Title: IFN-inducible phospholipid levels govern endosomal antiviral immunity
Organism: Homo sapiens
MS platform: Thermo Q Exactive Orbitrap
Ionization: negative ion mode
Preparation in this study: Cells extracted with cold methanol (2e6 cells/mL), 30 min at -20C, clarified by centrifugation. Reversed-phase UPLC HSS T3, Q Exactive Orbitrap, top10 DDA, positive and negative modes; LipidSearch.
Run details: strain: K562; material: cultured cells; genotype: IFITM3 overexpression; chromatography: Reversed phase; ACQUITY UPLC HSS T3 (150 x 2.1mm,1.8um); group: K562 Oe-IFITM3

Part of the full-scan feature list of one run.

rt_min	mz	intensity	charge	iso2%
15.17	537.325	9.8e3	-	-
15.17	158.978	8.9e3	-	-
15.17	1001.810	8.8e3	-	-
15.17	433.257	8.3e3	-	-
15.17	422.208	8.2e3	-	-
15.17	765.582	6.7e3	-	-
15.19	878.669	2.6e4	-	-
15.19	934.733	1.2e4	-	-
15.19	196.995	1.1e4	-	-
15.19	409.407	1.1e4	-	-
15.19	473.308	1.0e4	-	-
15.19	515.392	8.9e3	-	-
15.19	298.248	8.3e3	-	-
15.19	277.029	8.0e3	-	-
15.19	797.513	7.9e3	-	-
15.19	516.221	7.2e3	-	-
15.19	806.592	6.5e3	-	-
15.22	330.965	2.0e4	-	-
15.22	206.007	1.9e4	-	-
15.22	846.627	1.5e4	1	-
15.22	230.987	7.9e3	-	-
15.22	713.561	7.6e3	-	-
15.22	587.510	7.5e3	-	-
15.22	455.252	7.3e3	-	-
15.22	446.358	6.5e3	-	-
15.23	777.596	2.4e4	-	-
15.23	203.033	1.4e4	-	-
15.23	419.241	1.1e4	-	-
15.23	252.948	1.0e4	-	-
15.23	420.325	9.0e3	-	-
15.23	791.606	7.2e3	-	-
15.23	397.334	6.6e3	-	-
15.23	474.340	6.1e3	-	-
15.23	443.975	5.6e3	-	-
15.26	189.017	2.2e4	-	-
15.26	216.935	1.3e4	-	-
15.28	226.963	1.9e4	-	-
15.28	797.405	1.7e4	1	-
15.28	248.961	1.6e4	-	-
15.28	180.973	1.5e4	-	-
15.28	421.301	1.5e4	-	-
15.28	878.560	1.3e4	-	-
15.28	269.917	1.1e4	-	-
15.28	360.955	9.3e3	-	-
15.28	292.967	8.8e3	-	-
15.28	506.151	8.7e3	-	-
15.28	278.951	8.4e3	-	-
15.30	358.997	2.9e4	-	-
15.30	340.942	2.9e4	-	-
15.30	258.902	2.5e4	-	-
15.30	356.937	2.0e4	-	-
15.30	412.969	1.9e4	-	-
15.30	425.922	1.9e4	-	-
15.30	426.984	1.7e4	-	-
15.30	509.150	1.6e4	-	-
15.30	170.945	1.1e4	-	-
15.30	257.926	1.0e4	-	-
15.30	193.927	9.9e3	-	-
15.30	507.150	9.5e3	-	-
15.30	274.933	8.5e3	-	-
15.30	520.944	7.5e3	-	-
15.33	223.020	2.0e4	-	-
15.33	373.012	1.8e4	-	-
15.33	156.990	1.7e4	-	-
15.33	305.024	1.6e4	-	-
15.35	191.056	2.2e4	-	-
15.35	810.532	2.1e4	-	-
15.35	802.565	1.4e4	-	-
15.35	162.019	1.1e4	-	-
15.35	816.580	1.1e4	-	-
15.35	173.082	1.1e4	-	-
15.35	257.177	7.0e3	-	-
15.37	760.517	3.1e4	1	-
15.37	812.548	3.0e4	-	-
15.37	437.269	2.5e4	-	-
15.37	161.045	2.5e4	-	-
15.37	699.501	2.5e4	1	-
15.37	774.569	2.2e4	-	-
15.37	836.549	2.2e4	-	-
15.37	255.867	2.1e4	-	-
15.37	723.501	1.9e4	-	-
15.37	258.869	1.9e4	-	-
15.37	838.564	1.7e4	-	-
15.37	725.516	1.5e4	-	-
15.37	338.068	1.3e4	-	-
15.37	269.177	1.3e4	-	-
15.37	398.220	1.2e4	-	-
15.37	201.859	1.2e4	-	-
15.37	671.469	1.1e4	-	-
15.40	252.866	2.4e4	-	-
15.40	172.958	2.3e4	-	-
15.40	273.884	2.2e4	-	-
15.40	176.887	1.9e4	-	-
15.40	171.020	1.7e4	-	-
15.40	278.918	1.7e4	-	-
15.40	219.861	1.3e4	-	-
15.40	284.921	1.2e4	-	-
15.40	342.799	9.2e3	-	-
15.40	225.005	8.5e3	-	-
15.40	341.858	6.5e3	-	-
